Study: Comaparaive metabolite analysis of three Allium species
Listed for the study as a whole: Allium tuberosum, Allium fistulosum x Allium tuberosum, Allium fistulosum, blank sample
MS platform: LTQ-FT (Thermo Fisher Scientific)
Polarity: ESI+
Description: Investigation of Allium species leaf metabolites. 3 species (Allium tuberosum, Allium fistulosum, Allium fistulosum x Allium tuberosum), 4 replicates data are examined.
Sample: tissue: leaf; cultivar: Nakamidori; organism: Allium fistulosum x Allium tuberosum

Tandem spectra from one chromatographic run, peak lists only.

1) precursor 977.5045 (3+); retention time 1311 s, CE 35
strong (>30%): 538.303 928.480 1075.637 1379.647 1855.929
medium (5-30%): 480.367 715.693 794.055 808.220 962.858 1062.036 1110.545 1344.486 1500.784

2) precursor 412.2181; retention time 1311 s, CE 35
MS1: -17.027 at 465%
strong (>30%): 325.200 381.257 394.254 395.000 396.028 396.928
medium (5-30%): 243.127 283.102 308.940 326.099 366.094 368.140 392.962 397.965

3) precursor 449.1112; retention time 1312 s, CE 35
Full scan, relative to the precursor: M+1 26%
strong (>30%): 405.007
medium (5-30%): 363.187

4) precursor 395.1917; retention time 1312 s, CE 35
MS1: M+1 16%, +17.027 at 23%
strong (>30%): 376.957
medium (5-30%): 231.048 233.193 249.133 251.231 265.903 314.149 341.193 363.270 367.229 378.965 380.042 380.815 386.676

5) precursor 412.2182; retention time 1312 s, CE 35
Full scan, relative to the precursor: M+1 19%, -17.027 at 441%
strong (>30%): 283.066 324.800 343.948 395.359 396.911 398.121
medium (5-30%): 242.941 308.929 354.979 374.879 376.786 381.286 396.117 404.108

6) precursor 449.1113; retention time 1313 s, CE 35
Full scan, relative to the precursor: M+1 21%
strong (>30%): 405.059
medium (5-30%): 363.161

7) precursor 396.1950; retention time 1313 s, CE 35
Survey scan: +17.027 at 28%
strong (>30%): 377.941
medium (5-30%): 231.117 232.048 248.935 249.964 359.932
weak (<5%): 359.123

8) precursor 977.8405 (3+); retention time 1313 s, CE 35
strong (>30%): 928.483 1075.482 1379.620
medium (5-30%): 538.358 808.344 945.465 959.126 1062.049 1101.304 1121.689 1344.550 1380.290 1500.665 1855.710

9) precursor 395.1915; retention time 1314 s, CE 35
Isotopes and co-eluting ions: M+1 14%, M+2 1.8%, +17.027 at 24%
strong (>30%): 377.017
medium (5-30%): 146.863 231.052 249.130 341.037
weak (<5%): 332.803 340.417

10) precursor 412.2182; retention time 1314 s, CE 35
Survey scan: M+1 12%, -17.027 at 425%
strong (>30%): 243.094 283.074 324.975 381.337 394.834 395.999 396.941
medium (5-30%): 266.177 337.000 353.195 367.979 374.815 393.746 398.232

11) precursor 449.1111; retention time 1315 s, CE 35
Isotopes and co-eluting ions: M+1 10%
strong (>30%): 405.133
medium (5-30%): 363.145 404.490

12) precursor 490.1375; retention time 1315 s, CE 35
strong (>30%): 328.266
medium (5-30%): 233.174 274.277 275.086 310.213 446.252 454.252 471.564 472.282
weak (<5%): 309.046 418.322 480.586

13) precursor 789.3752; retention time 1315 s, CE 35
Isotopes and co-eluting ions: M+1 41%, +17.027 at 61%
strong (>30%): 582.728 591.105 609.421 656.341 676.768 679.560 690.441 693.162 745.438 770.674 771.298 772.387 775.019 776.102

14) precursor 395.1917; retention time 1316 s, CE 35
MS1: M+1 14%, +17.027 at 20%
strong (>30%): 376.954
medium (5-30%): 231.030 248.968 358.792 380.087
weak (<5%): 129.097 341.171

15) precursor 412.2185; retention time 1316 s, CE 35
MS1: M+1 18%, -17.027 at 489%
strong (>30%): 243.095 283.191 325.074 381.347 394.139 395.114 396.016 397.046
medium (5-30%): 335.764 337.114 343.941 353.153 367.203 368.028

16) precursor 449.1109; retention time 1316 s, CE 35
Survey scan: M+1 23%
strong (>30%): 405.086
medium (5-30%): 363.158

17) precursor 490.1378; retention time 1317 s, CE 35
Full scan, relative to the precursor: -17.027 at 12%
strong (>30%): 310.189 328.317 471.935
medium (5-30%): 309.083 326.145 327.132 357.865 404.190 416.215 445.403 446.131 454.118 471.133 472.959

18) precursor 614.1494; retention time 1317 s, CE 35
strong (>30%): 448.266 498.155 558.256
medium (5-30%): 399.457 400.329 449.209 451.380 452.350 499.185 581.388 595.464 596.378 601.201 604.189

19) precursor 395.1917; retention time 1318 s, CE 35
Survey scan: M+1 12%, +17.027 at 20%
strong (>30%): 351.145 377.147 379.052 380.102 380.978
medium (5-30%): 221.127 279.038 310.989 337.108 338.168 339.105 362.281 367.253 386.650

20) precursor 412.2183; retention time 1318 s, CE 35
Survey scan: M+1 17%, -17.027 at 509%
strong (>30%): 283.129 325.036 326.135 394.072 397.022
medium (5-30%): 242.932 317.306 343.093 352.007 367.271 368.189 381.234 395.197 395.993

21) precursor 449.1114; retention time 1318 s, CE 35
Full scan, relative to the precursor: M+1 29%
strong (>30%): 296.244 405.036
medium (5-30%): 328.179 363.133
weak (<5%): 431.148

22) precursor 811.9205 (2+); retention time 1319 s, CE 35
strong (>30%): 680.262 736.948
medium (5-30%): 666.258 681.016 723.030 728.201 737.982 788.336 789.088 793.678 802.493 1066.500 1164.607 1165.544

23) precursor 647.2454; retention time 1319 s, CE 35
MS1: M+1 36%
strong (>30%): 190.027 368.252 450.141 452.882 485.036 494.150 565.901 603.191 628.525 629.392
medium (5-30%): 556.562 557.647 585.183 611.149

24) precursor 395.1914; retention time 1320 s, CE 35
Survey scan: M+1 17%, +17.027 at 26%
strong (>30%): 349.137 351.102 358.930 377.082 378.739 379.941
medium (5-30%): 221.228 230.959 233.295 251.021 337.052 365.135 366.821 380.918

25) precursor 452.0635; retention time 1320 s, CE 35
strong (>30%): 271.210 296.249 298.266 433.360
medium (5-30%): 328.365 330.222 338.006 345.057 365.203 397.105 405.424 406.149 407.062 415.193

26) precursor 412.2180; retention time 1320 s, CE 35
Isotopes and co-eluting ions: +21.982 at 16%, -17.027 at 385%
strong (>30%): 325.013 326.092 397.087
medium (5-30%): 243.062 310.097 336.871 366.332 368.204 381.294 393.868 394.987 395.974 397.918 402.425

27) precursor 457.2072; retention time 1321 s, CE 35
strong (>30%): 317.232 381.182 421.213 439.140
medium (5-30%): 181.110 189.148 209.215 263.131 275.302 277.146 299.191 335.153 399.057 411.136

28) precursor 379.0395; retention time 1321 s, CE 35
strong (>30%): 309.992 310.957

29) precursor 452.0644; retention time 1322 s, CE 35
strong (>30%): 296.169 405.686 433.143
medium (5-30%): 271.195 272.180 298.320 338.061 364.012 406.362 408.276 410.916 434.257 436.981 443.060

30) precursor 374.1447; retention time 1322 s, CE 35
strong (>30%): 127.031 320.962 338.961
medium (5-30%): 175.158 199.221 216.996 230.961 235.055 248.081 249.047 266.037 303.065 320.205 338.273

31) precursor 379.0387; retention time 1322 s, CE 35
strong (>30%): 309.995 310.986
weak (<5%): 335.124

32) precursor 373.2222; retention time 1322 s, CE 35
strong (>30%): 175.153 355.142 356.930
medium (5-30%): 133.045 164.141 193.128 205.089 237.164 306.682 327.052 337.137 341.075 345.006 358.956

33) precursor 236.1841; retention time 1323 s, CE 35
strong (>30%): 166.104
medium (5-30%): 151.162
weak (<5%): 221.141

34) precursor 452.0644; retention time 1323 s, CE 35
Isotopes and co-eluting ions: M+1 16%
strong (>30%): 405.984 407.075 433.059 433.983
medium (5-30%): 195.155 271.057 276.311 298.324 362.220 364.937 415.295 436.845 439.431 442.074

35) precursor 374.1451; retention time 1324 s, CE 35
strong (>30%): 320.999 338.853
medium (5-30%): 127.057 194.907 199.173 217.080 230.861 235.068 248.135 248.984 266.066 303.095 320.382 338.148

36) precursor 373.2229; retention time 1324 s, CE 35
strong (>30%): 205.090 211.098 355.097 356.915
medium (5-30%): 192.962 266.982 313.331 328.146 329.188 330.033 332.732 337.263 350.809 351.725

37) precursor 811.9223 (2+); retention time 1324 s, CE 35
strong (>30%): 680.578 736.829
medium (5-30%): 666.511 679.847 722.870 737.601 788.516 793.777 802.200 1066.504 1164.559 1165.555 1166.605 1222.594

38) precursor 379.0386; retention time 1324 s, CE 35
strong (>30%): 310.002 311.004
weak (<5%): 335.139

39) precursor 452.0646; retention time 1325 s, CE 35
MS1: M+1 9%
strong (>30%): 271.202 405.914 433.211 434.381
medium (5-30%): 319.231 370.303 377.944 391.423 397.301 408.232 411.110 415.713 437.039 437.861

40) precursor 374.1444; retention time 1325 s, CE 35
strong (>30%): 127.019 321.041 338.892
medium (5-30%): 194.969 199.171 216.997 231.073 234.848 248.149 249.061 266.032 303.122 320.169 338.223

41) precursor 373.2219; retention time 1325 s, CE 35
strong (>30%): 211.180 354.975 356.967
medium (5-30%): 119.106 133.051 164.090 193.195 205.028 284.266 326.922 336.971 345.206 356.015 363.725

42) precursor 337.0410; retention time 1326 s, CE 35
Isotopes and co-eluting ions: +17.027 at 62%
strong (>30%): 197.031 215.149 318.929
medium (5-30%): 116.962 123.045 153.153 183.051 212.985 227.073 262.904 276.970 283.096 301.081 320.893

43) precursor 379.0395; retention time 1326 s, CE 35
strong (>30%): 310.011 310.988
weak (<5%): 335.220

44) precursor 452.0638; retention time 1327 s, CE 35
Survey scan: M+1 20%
strong (>30%): 405.871 406.893 433.258 434.135 436.996
medium (5-30%): 228.986 271.139 276.248 308.197 320.115 366.196 410.275 415.294 442.802

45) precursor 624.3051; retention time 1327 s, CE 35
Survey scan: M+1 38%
strong (>30%): 330.192
medium (5-30%): 259.155 312.147 440.083
weak (<5%): 282.092 294.124 606.202

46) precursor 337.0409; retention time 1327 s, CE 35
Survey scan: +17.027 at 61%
strong (>30%): 197.091 215.064 301.015 318.996
medium (5-30%): 117.028 123.013 153.104 183.003 212.918 226.988 263.061 277.027 283.044 320.873

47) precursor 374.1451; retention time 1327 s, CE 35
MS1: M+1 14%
strong (>30%): 321.064 338.782
medium (5-30%): 127.103 171.075 188.987 194.804 199.062 216.975 231.000 248.013 249.026 266.051 303.110 358.163

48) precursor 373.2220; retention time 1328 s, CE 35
strong (>30%): 175.227 211.141
medium (5-30%): 119.141 133.162 193.046 327.031 328.830 354.997 357.079
weak (<5%): 358.228

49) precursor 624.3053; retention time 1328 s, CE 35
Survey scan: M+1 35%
strong (>30%): 330.140
medium (5-30%): 259.196 312.260 440.147
weak (<5%): 294.194 606.216

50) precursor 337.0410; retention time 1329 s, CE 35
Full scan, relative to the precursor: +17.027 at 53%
strong (>30%): 197.048 215.039 301.015 319.002
medium (5-30%): 117.065 122.959 153.126 155.056 182.960 212.960 263.056 277.090 283.035 320.933

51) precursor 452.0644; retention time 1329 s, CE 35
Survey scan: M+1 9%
strong (>30%): 271.246 289.108 301.975 406.125 415.126 433.219 434.186
medium (5-30%): 323.041 397.050 398.118 407.298 411.075 423.326 438.236

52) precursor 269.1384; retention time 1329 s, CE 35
strong (>30%): 181.116
medium (5-30%): 209.053 241.020

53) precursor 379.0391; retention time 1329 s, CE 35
strong (>30%): 310.007 310.984

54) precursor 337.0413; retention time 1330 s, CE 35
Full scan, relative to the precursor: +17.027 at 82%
strong (>30%): 197.030 215.101 300.985 319.015
medium (5-30%): 117.106 123.006 155.049 183.103 201.085 213.040 262.963 276.979 320.917
weak (<5%): 153.102

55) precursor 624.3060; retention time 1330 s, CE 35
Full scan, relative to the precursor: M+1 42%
strong (>30%): 330.116
medium (5-30%): 259.097 312.165 440.162
weak (<5%): 294.134 606.159

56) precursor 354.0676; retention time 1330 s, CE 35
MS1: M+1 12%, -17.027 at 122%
strong (>30%): 338.014
medium (5-30%): 267.006 294.010 298.053 326.014 336.069 337.159 338.949 340.009
weak (<5%): 310.013

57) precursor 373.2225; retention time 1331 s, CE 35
strong (>30%): 175.218 211.099 355.153 357.122
medium (5-30%): 119.151 193.207 205.099 327.024 328.952 331.039 341.024 342.954 356.219 363.790

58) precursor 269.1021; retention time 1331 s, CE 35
strong (>30%): 181.112
medium (5-30%): 209.079 240.988

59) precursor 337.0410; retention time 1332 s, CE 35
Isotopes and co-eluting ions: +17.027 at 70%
strong (>30%): 196.997 214.845 318.992
medium (5-30%): 117.079 123.033 154.968 182.941 208.016 213.080 227.073 263.062 277.024 301.060 320.916

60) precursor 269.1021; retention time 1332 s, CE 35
strong (>30%): 181.095
medium (5-30%): 209.128 241.044
